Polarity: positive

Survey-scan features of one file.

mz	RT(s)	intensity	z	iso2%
772.694	201	5.4e3	-	-
858.205	201	4.8e3	-	-
772.879	201	4.6e3	-	-
848.165	201	4.4e3	-	-
858.811	201	4.4e3	-	-
850.063	201	4.3e3	-	-
715.343	201	3.9e3	3	-
850.163	201	3.0e3	-	-
679.848	201	2.9e3	2	-
940.406	201	7.6e3	-	-
858.405	201	6.1e3	-	-
715.508	201	5.7e3	3	-
705.723	201	5.3e3	-	-
944.178	201	5.0e3	-	-
713.946	201	4.6e3	-	-
282.903	201	3.7e3	-	-
708.387	201	3.5e3	-	-
870.419	201	3.0e3	-	-
240.150	201	1.5e4	1	-
944.282	201	3.7e3	-	-
679.857	201	3.7e3	2	-
940.294	201	1.1e4	-	-
536.280	201	7.1e3	2	-
738.141	201	5.2e3	-	-
737.890	201	3.7e3	2	-
944.397	202	3.3e3	-	-
832.998	202	3.3e3	-	-
998.812	202	9.1e3	-	-
942.394	202	8.3e3	2	-
594.547	202	6.1e3	2	-
594.295	202	4.8e3	2	-
641.249	202	3.5e3	3	-
257.135	202	3.0e3	-	-
887.945	203	5.5e3	-	-
999.070	203	3.7e3	-	-
999.003	203	6.3e3	-	-
819.692	204	8.1e3	2	-
655.955	204	7.0e3	-	-
656.156	204	6.8e3	-	-
932.943	204	1.9e4	-	-
881.113	204	1.1e4	-	-
998.937	204	6.9e3	-	-
830.355	204	6.8e3	-	-
656.353	204	5.8e3	-	-
755.050	204	5.6e3	-	-
922.392	204	4.4e3	-	-
655.754	204	4.1e3	-	-
922.505	204	3.9e3	-	-
881.282	204	1.0e4	-	-
819.433	204	4.8e3	2	-
922.729	204	3.2e3	-	-
991.377	205	2.0e4	-	-
933.059	205	1.8e4	-	-
933.180	205	1.3e4	-	-
257.975	205	7.0e3	-	-
655.347	205	6.3e3	-	-
922.616	205	3.7e3	-	-
755.237	205	3.5e3	-	-
881.558	205	3.3e3	-	-
991.249	205	2.1e4	-	-
991.621	205	7.1e3	-	-
655.340	205	5.0e3	-	-
991.750	205	3.9e3	-	-
834.946	205	3.8e3	-	-
388.192	206	7.1e3	2	-
203.063	206	8.3e3	-	-
282.907	206	3.8e3	-	-
805.390	206	9.0e3	-	-
805.188	206	8.1e3	-	-
805.587	206	7.3e3	-	-
805.983	206	4.5e3	-	-
804.991	206	4.1e3	-	-
805.793	207	7.1e3	-	-
545.643	208	3.4e3	3	-
837.840	208	4.3e3	-	-
838.004	208	4.2e3	-	-
282.903	208	3.5e3	-	-
723.931	208	2.2e4	-	-
904.411	208	1.7e4	-	-
724.064	208	1.1e4	-	-
724.204	208	5.2e3	-	-
648.941	208	3.4e3	-	-
638.767	208	3.1e3	-	-
810.425	208	3.0e3	-	-
904.497	209	1.8e4	-	-
775.714	209	1.5e4	-	-
904.659	209	1.5e4	-	-
835.305	209	1.1e4	-	-
678.690	209	1.1e4	-	-
724.138	209	1.0e4	-	-
775.858	209	8.1e3	-	-
986.631	209	7.8e3	-	-
678.815	209	6.9e3	-	-
648.544	209	4.4e3	-	-
678.938	209	4.2e3	-	-
907.663	209	4.2e3	-	-
648.744	209	4.0e3	-	-
910.812	209	2.9e3	-	-
835.155	209	2.3e4	-	-
304.249	209	8.9e3	-	-
904.828	209	8.1e3	-	-
986.811	209	6.4e3	-	-
835.458	209	5.2e3	-	-
986.719	209	6.9e3	-	-
838.148	209	3.6e3	-	-
359.105	210	4.2e3	-	-
331.210	210	8.2e3	-	-
98.984	211	5.0e3	-	-
183.079	211	3.0e3	-	-
188.920	211	1.1e4	-	-
280.098	211	8.9e3	-	-
101.952	211	7.2e3	-	-
239.969	212	9.5e3	-	-
623.124	212	4.6e3	-	-
171.149	213	1.9e4	1	-
231.907	213	6.1e3	-	-
622.723	213	3.7e3	-	-
623.322	213	3.0e3	-	-
622.920	213	5.1e3	-	-
165.045	213	4.8e3	-	-
724.697	213	4.0e3	3	-
544.026	213	3.7e3	-	-
678.972	214	2.3e4	-	-
847.712	214	1.9e4	1	-
679.174	214	1.3e4	-	-
703.575	214	5.9e3	-	-
685.962	214	5.0e3	-	-
815.433	214	4.6e3	-	-
815.190	214	4.6e3	2	-
857.196	214	3.9e3	1	-
236.999	214	3.5e3	-	-
710.982	214	3.5e3	-	-
719.377	214	3.4e3	3	-
853.705	214	3.4e3	2	-
853.461	214	3.2e3	-	-
543.776	214	3.2e3	2	-
787.168	214	3.0e3	-	-
678.372	214	2.3e4	1	-
686.162	214	9.1e3	-	-
686.363	214	8.6e3	-	-
857.698	214	7.8e3	-	-
857.450	214	7.6e3	2	-
686.564	214	6.3e3	-	-
257.975	214	6.2e3	-	-
648.765	214	4.2e3	2	-
686.764	214	3.7e3	-	-
689.878	214	3.5e3	2	-
571.970	214	3.2e3	3	-
725.551	214	3.1e3	-	-
779.399	214	1.0e4	3	-
594.542	214	3.5e3	-	-
760.586	215	4.7e3	-	-
706.871	216	2.0e4	2	-
714.855	216	2.0e4	2	-
476.908	216	1.7e4	3	-
613.341	216	1.4e4	2	-
760.658	216	6.9e3	-	-
725.844	216	5.9e3	2	-
733.827	216	5.4e3	2	-
717.860	216	5.3e3	2	-
760.406	216	5.0e3	2	-
489.557	216	3.2e3	3	-
716.218	216	3.2e3	3	-
736.833	216	3.1e3	2	-
236.168	216	5.4e3	-	-
716.385	216	3.8e3	-	-
282.907	217	3.9e3	-	-
149.060	217	1.5e4	1	-
430.333	217	6.9e3	-	-
217.104	217	5.9e3	-	-
199.131	217	4.5e3	-	-
295.049	218	4.4e3	-	-
646.323	218	1.9e4	2	-
861.426	218	9.6e3	3	-
656.060	218	4.5e3	2	-
312.153	218	4.0e3	-	-
655.809	218	3.5e3	2	-
525.052	218	3.3e3	-	-
862.770	218	3.0e3	-	-
231.907	218	6.0e3	-	-
703.575	219	6.4e3	-	-
234.203	219	3.4e3	-	-
788.929	219	6.1e3	2	-
789.179	219	5.7e3	-	-
274.965	219	3.0e3	-	-
272.933	220	9.6e3	-	-
768.413	220	3.0e3	-	-
921.901	220	3.2e3	-	-
780.551	220	3.0e3	-	-
257.979	221	6.7e3	-	-
892.471	221	4.1e3	-	-
737.402	221	2.4e4	-	-
884.678	221	2.4e4	-	-
884.879	221	2.1e4	-	-
884.479	221	1.9e4	1	-
737.236	221	1.7e4	3	-
885.078	221	1.4e4	-	-
737.736	221	1.3e4	-	-
737.067	221	8.1e3	1	-
885.280	221	7.7e3	-	-
